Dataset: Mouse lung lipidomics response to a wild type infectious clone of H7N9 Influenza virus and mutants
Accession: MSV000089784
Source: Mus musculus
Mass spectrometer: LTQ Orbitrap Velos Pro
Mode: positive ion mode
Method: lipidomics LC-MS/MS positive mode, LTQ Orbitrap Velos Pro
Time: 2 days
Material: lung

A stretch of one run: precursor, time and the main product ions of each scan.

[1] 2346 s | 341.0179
strong (50-100%): 324.999 326.023 281.265 | medium (10-50%): 323.251 322.346 295.225 285.248 324.213 299.314 165.036

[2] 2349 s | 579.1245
strong (50-100%): 563.149 560.443 357.064 561.424 280.984 355.025 221.099 | medium (10-50%): 223.033 521.232 417.068

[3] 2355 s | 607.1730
strong (50-100%): 163.060 237.079 | medium (10-50%): 299.062 181.071 311.098 281.051 149.045 225.043 | weak (0-10%): 221.084 95.086

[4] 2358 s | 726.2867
strong (50-100%): 184.045 | medium (10-50%): 667.584 628.569 666.578 708.751 681.339 663.398 | weak (0-10%): 585.489 541.490 505.474

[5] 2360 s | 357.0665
strong (50-100%): 287.007 357.068 | medium (10-50%): 285.010 286.010 268.996 | weak (0-10%): 270.976 266.999 341.038 268.000 299.043

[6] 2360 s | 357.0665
strong (50-100%): 268.947 | medium (10-50%): 245.161 266.993 267.933 299.076 339.165 114.979 | weak (0-10%): 341.110 287.130 133.016

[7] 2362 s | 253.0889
strong (50-100%): 235.142 211.013 195.011 | medium (10-50%): 217.222 207.222 193.062 | weak (0-10%): 123.134 169.013 197.161 225.121

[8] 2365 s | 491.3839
strong (50-100%): 446.332 | medium (10-50%): 473.335 402.974 | weak (0-10%): 445.165 433.310 474.350 403.942 402.110 417.063 475.090

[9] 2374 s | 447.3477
strong (50-100%): 289.118 141.006 307.122 | medium (10-50%): 431.036 85.103 99.063 429.317 | weak (0-10%): 148.911 166.969 447.347

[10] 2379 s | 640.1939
strong (50-100%): 281.048 297.064 595.020 | medium (10-50%): 355.140 298.929 372.981 622.432 371.076 | weak (0-10%): 535.216 621.532

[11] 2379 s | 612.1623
strong (50-100%): 357.067 355.069 | medium (10-50%): 356.071 285.009 221.084 149.045 287.007 281.051 299.060 402.982

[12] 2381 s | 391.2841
strong (50-100%): 148.923 279.100 | medium (10-50%): 113.037 261.076 166.967 71.080 | weak (0-10%): 373.304

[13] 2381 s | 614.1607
strong (50-100%): 597.065 | medium (10-50%): 299.016 357.019 280.986 297.077 | weak (0-10%): 283.047 282.015 301.024 298.101 355.103

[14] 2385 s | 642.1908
strong (50-100%): 593.129 371.076 | medium (10-50%): 355.099 596.985 445.092 281.053 299.112 607.256 283.082 223.012

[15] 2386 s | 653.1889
strong (50-100%): 635.461 | medium (10-50%): 447.283 637.214 595.381 636.361 593.495 579.389 468.412 608.577 589.667

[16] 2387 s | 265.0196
strong (50-100%): 247.150 | medium (10-50%): 205.096 248.169 | weak (0-10%): 187.237 207.190 206.139 167.087 149.077 209.160 179.158

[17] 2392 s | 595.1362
strong (50-100%): 184.073 | medium (10-50%): 104.107 185.077 | weak (0-10%): 577.454 105.111 158.172 303.816 180.016 265.017 113.924

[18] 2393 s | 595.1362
strong (50-100%): 576.455 577.445 | medium (10-50%): 183.976 355.082 549.624 281.095 578.273 356.002 537.466 | weak (0-10%): 550.514

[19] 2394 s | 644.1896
strong (50-100%): 595.164 | medium (10-50%): 599.193 373.065 357.134 609.164 282.986 371.091 447.010 299.148 626.500

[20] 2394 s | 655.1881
strong (50-100%): 637.751 550.148 638.504 636.713 | medium (10-50%): 470.536 341.251 490.133 592.548 639.215 596.267

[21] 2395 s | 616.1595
strong (50-100%): 599.129 | medium (10-50%): 598.420 283.107 299.048 301.146 300.118 | weak (0-10%): 281.060 284.113 571.450 297.122

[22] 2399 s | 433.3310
strong (50-100%): 275.081 289.083 141.068 | medium (10-50%): 127.085 148.953 307.166 293.191 | weak (0-10%): 99.107 320.905 322.985

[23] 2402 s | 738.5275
strong (50-100%): 597.612 720.488 693.342 | medium (10-50%): 675.737 721.627 375.308 702.797 680.450 566.321 553.474

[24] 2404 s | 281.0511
strong (50-100%): 263.215 | medium (10-50%): 223.138 253.087 221.239 245.241 262.164 149.174 | weak (0-10%): 205.107 179.128 264.123

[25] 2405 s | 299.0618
strong (50-100%): 109.101 281.189 152.877 129.056 224.768 179.184 175.975

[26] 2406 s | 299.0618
strong (50-100%): 283.068 | medium (10-50%): 281.257 199.143 | weak (0-10%): 239.177 263.322 255.277 193.241 254.199 253.161 281.980

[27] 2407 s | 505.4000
strong (50-100%): 487.381 489.187 281.031 283.046 460.372 | medium (10-50%): 417.062 488.496 281.971 447.463 497.103

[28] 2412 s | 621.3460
strong (50-100%): 621.348 415.161 | medium (10-50%): 565.292 225.002 239.021 | weak (0-10%): 337.192 229.104 416.132 509.197 281.083

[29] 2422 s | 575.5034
strong (50-100%): 575.497 | medium (10-50%): 319.228 263.175 239.156 557.406 | weak (0-10%): 501.598 245.235 175.130 177.133 313.314

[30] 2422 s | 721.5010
strong (50-100%): 184.073 | medium (10-50%): 185.077 100.112 | weak (0-10%): 308.727 306.319 704.138 560.526 426.446 395.691 273.201

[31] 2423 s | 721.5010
strong (50-100%): 622.371 184.013 703.530 | medium (10-50%): 578.632 661.439 623.640 549.536 663.723 704.514 185.103

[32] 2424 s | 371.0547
strong (50-100%): 328.977 355.075 | medium (10-50%): 353.005 259.141 194.994 294.996 | weak (0-10%): 311.016 147.033 128.967 241.231

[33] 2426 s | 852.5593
strong (50-100%): 667.552 834.721 | medium (10-50%): 765.581 789.594 751.503 767.508 794.624 792.579 523.150 698.531

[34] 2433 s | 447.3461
strong (50-100%): 307.108 141.041 289.043 | medium (10-50%): 85.119 99.071 | weak (0-10%): 166.976 148.947 431.068 287.909

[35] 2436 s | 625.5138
strong (50-100%): 339.255 520.103 | medium (10-50%): 313.233 314.258 519.223 269.248 | weak (0-10%): 369.300 315.271 201.136 607.574

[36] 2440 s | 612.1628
strong (50-100%): 355.069 299.062 281.051 223.063 | medium (10-50%): 225.043 285.010 | weak (0-10%): 297.081 357.066 549.459 547.520

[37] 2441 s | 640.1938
strong (50-100%): 595.028 281.087 297.074 | medium (10-50%): 355.125 299.018 371.187 373.082 | weak (0-10%): 297.935 622.353 577.685

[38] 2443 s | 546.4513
strong (50-100%): 447.301 | medium (10-50%): 529.365 528.384 | weak (0-10%): 483.297 501.403 361.299 511.370 488.340 441.373 465.247

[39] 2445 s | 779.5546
strong (50-100%): 761.557 | medium (10-50%): 525.256 625.406 339.333 734.643 230.984 549.621 721.424 183.988 524.373

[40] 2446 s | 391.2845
strong (50-100%): 148.955 279.109 | medium (10-50%): 113.074 260.962 166.984 | weak (0-10%): 373.318

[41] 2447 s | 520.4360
strong (50-100%): 475.357 503.379 502.449 504.266 | medium (10-50%): 430.231 457.355 356.182 460.444 429.151 123.097

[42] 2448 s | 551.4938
strong (50-100%): 238.183 237.169 239.162 240.167 | medium (10-50%): 220.140 477.394 533.424 221.161 241.198 122.993

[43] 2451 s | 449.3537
strong (50-100%): 309.174 141.073 308.192 142.089 290.168 291.148 | medium (10-50%): 313.245 289.002 431.284 99.076

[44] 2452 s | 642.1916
strong (50-100%): 593.209 597.035 298.929 297.070 355.048 | medium (10-50%): 371.064 283.071 579.413 357.067 281.018

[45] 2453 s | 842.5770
strong (50-100%): 625.577 | medium (10-50%): 624.612 657.638 623.562 | weak (0-10%): 549.518 656.637 797.677 824.645

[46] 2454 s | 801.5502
strong (50-100%): 219.128 | medium (10-50%): 784.443 728.316 | weak (0-10%): 203.081 783.323 219.841 560.084

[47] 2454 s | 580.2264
strong (50-100%): 371.074 445.117 | medium (10-50%): 562.571 561.929 535.492 564.278 517.426 563.553 | weak (0-10%): 482.480 221.067

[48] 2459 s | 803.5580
strong (50-100%): 219.115 220.072 786.523 | medium (10-50%): 785.898 221.052 730.459 | weak (0-10%): 618.293 203.133 729.645 204.068

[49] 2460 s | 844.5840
strong (50-100%): 659.642 | medium (10-50%): 826.546 788.559 339.320 844.575 649.531 781.656 | weak (0-10%): 627.532 363.322 600.598

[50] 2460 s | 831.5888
strong (50-100%): 219.174 220.177 | medium (10-50%): 184.073 221.180 | weak (0-10%): 283.019

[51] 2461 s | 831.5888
strong (50-100%): 219.145 220.103 | medium (10-50%): 813.722 221.076 | weak (0-10%): 646.655 203.136 786.616 204.194 645.818 659.652

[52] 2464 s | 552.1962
strong (50-100%): 372.089 | medium (10-50%): 446.138 371.132 535.488 507.514 508.503 | weak (0-10%): 445.202 534.699 536.286 239.205

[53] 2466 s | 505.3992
strong (50-100%): 487.388 283.023 488.962 460.247 | medium (10-50%): 417.076 281.054 447.313 431.358 282.064 442.283

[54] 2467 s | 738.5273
strong (50-100%): 675.603 720.553 680.114 566.497 | medium (10-50%): 721.498 553.387 693.434 657.609 627.528 375.322

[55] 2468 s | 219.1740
strong (50-100%): 203.153 | medium (10-50%): 201.170 177.989 163.158 149.151 177.185 123.132 | weak (0-10%): 145.118 161.109 202.110

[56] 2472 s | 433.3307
strong (50-100%): 275.047 289.047 141.031 | medium (10-50%): 148.918 127.074 85.086 320.861 307.095 293.114 99.058

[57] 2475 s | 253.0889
strong (50-100%): 194.944 210.977 235.088 | medium (10-50%): 59.061 217.162 193.090 | weak (0-10%): 197.100 123.140 169.052 151.037

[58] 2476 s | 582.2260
strong (50-100%): 371.111 519.501 | medium (10-50%): 447.243 537.459 564.564 373.119 565.524 526.206 501.580 536.358

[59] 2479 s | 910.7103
strong (50-100%): 650.641 649.657 | medium (10-50%): 765.628 648.550 283.076 892.774 651.675 357.167 285.110 824.328

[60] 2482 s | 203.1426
strong (50-100%): 143.060 185.218 142.173 | medium (10-50%): 145.100 157.121 192.967 186.160 133.008 169.107 171.205

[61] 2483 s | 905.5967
strong (50-100%): 601.544 647.514 | medium (10-50%): 282.938 646.538 | weak (0-10%): 600.535 429.114 599.526 355.032 625.554 819.572

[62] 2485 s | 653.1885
strong (50-100%): 635.486 | medium (10-50%): 590.576 447.157 636.384 595.525 607.519 593.349 468.461 341.340 589.821

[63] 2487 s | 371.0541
strong (50-100%): 328.933 | medium (10-50%): 355.009 194.953 353.051 259.126 | weak (0-10%): 310.934 294.921 241.064 128.993 147.036

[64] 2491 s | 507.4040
strong (50-100%): 462.402 489.494 | medium (10-50%): 461.345 448.449 491.094 490.321 471.562 444.351 | weak (0-10%): 498.424 224.945

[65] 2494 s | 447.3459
strong (50-100%): 289.050 141.074 307.165 | medium (10-50%): 85.122 99.107 | weak (0-10%): 148.988 83.100

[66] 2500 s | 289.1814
strong (50-100%): 271.196 | medium (10-50%): 243.227 229.129 244.168 247.190 228.185 272.220 253.313 230.060 | weak (0-10%): 219.167

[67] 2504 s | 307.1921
strong (50-100%): 148.945 | medium (10-50%): 166.946 141.057 289.116 85.105 99.079 | weak (0-10%): 251.030

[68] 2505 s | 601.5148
strong (50-100%): 314.222 315.212 | medium (10-50%): 313.233 | weak (0-10%): 270.170 265.169 319.263 263.216 203.146 269.168 583.567

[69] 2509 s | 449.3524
strong (50-100%): 141.039 290.124 291.099 142.053 | medium (10-50%): 309.118 289.035 308.131 99.066 143.073 100.054

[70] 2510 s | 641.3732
strong (50-100%): 195.016 | weak (0-10%): 623.575 456.514 624.580 596.349 583.127 578.516 622.510 356.099 567.408

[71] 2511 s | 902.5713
strong (50-100%): 286.937 817.517 | medium (10-50%): 469.413 456.346 470.380 815.575 455.371 647.345 791.679 866.616

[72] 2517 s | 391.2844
strong (50-100%): 148.980 279.144 | medium (10-50%): 113.078 261.048 167.020 | weak (0-10%): 373.324 374.348

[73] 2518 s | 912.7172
strong (50-100%): 649.503 | medium (10-50%): 792.573 894.730 895.757 727.631 853.424 849.535 624.786 825.771 652.626

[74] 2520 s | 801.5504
strong (50-100%): 219.046 | medium (10-50%): 784.540 783.877 | weak (0-10%): 728.494 629.545 203.100 560.311 783.024 184.045

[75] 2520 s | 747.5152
strong (50-100%): 184.073 | medium (10-50%): 447.339 | weak (0-10%): 185.076 463.216 662.587 724.745 143.823 111.037 166.200 590.658

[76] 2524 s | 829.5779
strong (50-100%): 219.092 | medium (10-50%): 811.656 769.612 644.656 599.673 525.255 363.250 771.626 | weak (0-10%): 784.410 203.142

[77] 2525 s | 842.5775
strong (50-100%): 625.540 657.587 | medium (10-50%): 824.590 655.597 | weak (0-10%): 387.225 656.526 671.589 761.597 779.497 183.968

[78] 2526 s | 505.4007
strong (50-100%): 460.362 283.146 487.528 281.030 | medium (10-50%): 343.063 417.043 488.652 282.052 415.107 459.315

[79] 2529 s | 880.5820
strong (50-100%): 575.620 | medium (10-50%): 623.596 793.499 258.041 779.605 862.581 | weak (0-10%): 695.621 820.585 624.308 784.644

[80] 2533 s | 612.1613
strong (50-100%): 355.070 223.063 299.062 | medium (10-50%): 281.051 357.068 285.010 225.042 356.070 221.084 | weak (0-10%): 149.045

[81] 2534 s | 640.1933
strong (50-100%): 355.070 299.062 | medium (10-50%): 281.051 223.063 297.082 | weak (0-10%): 283.261 371.104 255.997 149.079 160.175

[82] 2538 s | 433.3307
strong (50-100%): 275.044 289.055 141.059 | medium (10-50%): 127.049 148.967 320.885 85.114 293.107 322.891 307.128

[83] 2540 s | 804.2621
strong (50-100%): 503.091 429.072 371.097 741.122 445.089 | medium (10-50%): 281.033 355.038 519.151 297.039 340.952

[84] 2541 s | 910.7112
strong (50-100%): 791.653 | medium (10-50%): 850.382 650.560 651.557 283.015 892.699 867.460 825.951 792.682 823.687

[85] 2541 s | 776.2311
strong (50-100%): 184.073 | medium (10-50%): 355.070 299.061 359.027 285.009 281.050 149.044 341.017 | weak (0-10%): 223.062 440.456

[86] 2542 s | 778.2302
strong (50-100%): 743.072 | medium (10-50%): 505.099 503.143 373.081 447.147 431.106 371.097 | weak (0-10%): 281.123 357.078 504.124

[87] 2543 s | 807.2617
strong (50-100%): 744.021 506.075 | medium (10-50%): 505.090 504.082 431.120 372.036 281.014 432.030 373.030 282.970

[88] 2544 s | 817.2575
strong (50-100%): 600.505 601.488 | medium (10-50%): 599.483 633.574 | weak (0-10%): 184.073 313.243 563.091 645.650 773.441 772.786

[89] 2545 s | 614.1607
strong (50-100%): 597.097 | medium (10-50%): 299.091 297.087 373.106 | weak (0-10%): 281.075 595.851 283.026 357.077 298.087 301.033

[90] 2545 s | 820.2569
strong (50-100%): 647.515 648.517 | medium (10-50%): 625.544 194.888 602.634 | weak (0-10%): 635.725 626.618 801.603 600.510 665.600

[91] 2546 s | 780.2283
strong (50-100%): 745.193 | medium (10-50%): 744.569 505.070 507.159 373.113 506.086 431.123 447.143 283.037 | weak (0-10%): 357.069

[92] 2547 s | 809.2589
strong (50-100%): 746.313 506.129 623.580 508.112 624.542 | medium (10-50%): 507.155 432.164 745.530 373.162 505.286

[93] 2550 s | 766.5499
strong (50-100%): 549.516 | medium (10-50%): 625.513 749.525 748.521 | weak (0-10%): 184.124 437.287 581.608 721.516 703.644 382.252

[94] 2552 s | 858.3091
strong (50-100%): 673.578 | medium (10-50%): 771.580 840.632 770.641 282.970 | weak (0-10%): 672.725 760.579 598.595 785.555 529.159

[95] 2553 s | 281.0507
strong (50-100%): 221.096 263.157 | medium (10-50%): 245.108 262.275 123.116 | weak (0-10%): 207.245 179.135 139.081 267.013 154.891

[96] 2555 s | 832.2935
strong (50-100%): 184.073 | medium (10-50%): 355.069 221.084 299.061 281.050 149.044 285.011 | weak (0-10%): 745.477 647.505 225.043

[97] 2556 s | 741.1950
strong (50-100%): 723.490 600.620 682.675 | medium (10-50%): 724.504 681.568 459.160 569.278 643.526 503.029 696.540

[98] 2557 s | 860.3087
strong (50-100%): 675.644 | medium (10-50%): 802.563 842.491 600.531 773.673 207.972 674.919 695.052 825.783 772.569

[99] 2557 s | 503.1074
strong (50-100%): 149.045 299.062 281.051 | medium (10-50%): 344.977 167.055 221.084 326.966 359.029 | weak (0-10%): 147.066 341.018

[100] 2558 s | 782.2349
strong (50-100%): 747.210 184.049 | medium (10-50%): 564.490 746.559

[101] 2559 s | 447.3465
strong (50-100%): 289.047 141.049 | medium (10-50%): 307.138 99.082 85.104 | weak (0-10%): 148.976

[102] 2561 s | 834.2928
strong (50-100%): 649.504 | medium (10-50%): 747.489 355.035 | weak (0-10%): 575.639 816.699 371.156 648.446 357.092 650.204 627.631

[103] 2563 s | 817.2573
strong (50-100%): 600.534 599.565 219.272 744.305 | medium (10-50%): 688.409 631.595 184.172 798.664 632.614 687.701

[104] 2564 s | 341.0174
strong (50-100%): 341.018 324.987 | weak (0-10%): 91.057

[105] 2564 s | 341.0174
strong (50-100%): 324.955 | medium (10-50%): 325.999 323.205 | weak (0-10%): 322.278 281.224 299.207 295.206 285.294 136.932 241.225

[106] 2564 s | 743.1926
strong (50-100%): 382.265 725.474 383.196 | medium (10-50%): 645.650 683.553 571.520 602.530 724.728 429.381 684.645

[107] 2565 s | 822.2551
strong (50-100%): 575.636 804.583 649.592 | medium (10-50%): 748.471 803.711 637.601 355.163 787.078 762.604 371.268

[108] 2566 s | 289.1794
strong (50-100%): 271.237 | medium (10-50%): 245.199 229.236 243.134 272.996 253.191 171.173 246.210 | weak (0-10%): 272.088 241.245

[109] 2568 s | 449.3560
strong (50-100%): 291.087 290.092 141.025 142.039 | medium (10-50%): 289.054 85.051 309.144 308.230 143.050 313.180

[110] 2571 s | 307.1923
strong (50-100%): 149.023 | weak (0-10%): 298.935

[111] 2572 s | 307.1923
strong (50-100%): 148.988 | medium (10-50%): 289.207 167.019 141.076 85.115 267.012 99.056 | weak (0-10%): 290.270 271.182 247.179

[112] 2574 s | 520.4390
strong (50-100%): 504.145 | medium (10-50%): 282.072 503.334 475.273 502.503 281.037 430.076 457.329 | weak (0-10%): 447.406 416.072

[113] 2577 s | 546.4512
strong (50-100%): 447.325 | medium (10-50%): 529.413 528.411 | weak (0-10%): 546.458 361.290 511.281 483.447 465.217 441.206

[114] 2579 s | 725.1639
strong (50-100%): 666.507 627.550 707.573 | medium (10-50%): 706.639 665.343 540.519 680.531 553.579 661.566 365.335

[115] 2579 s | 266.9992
strong (50-100%): 266.999 | weak (0-10%): 250.968 249.988 251.976 252.945

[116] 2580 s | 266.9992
strong (50-100%): 249.161 | medium (10-50%): 211.099 169.094 221.108 123.116 231.129 155.071 | weak (0-10%): 248.310 225.148 207.111

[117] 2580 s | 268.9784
strong (50-100%): 251.175 | medium (10-50%): 233.246 | weak (0-10%): 123.157 241.175 187.191 252.058 195.156 163.186 151.173 135.120

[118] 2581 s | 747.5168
strong (50-100%): 184.073 | medium (10-50%): 185.077 | weak (0-10%): 463.220 434.232 435.239 433.235 649.509 313.280 679.748 321.015
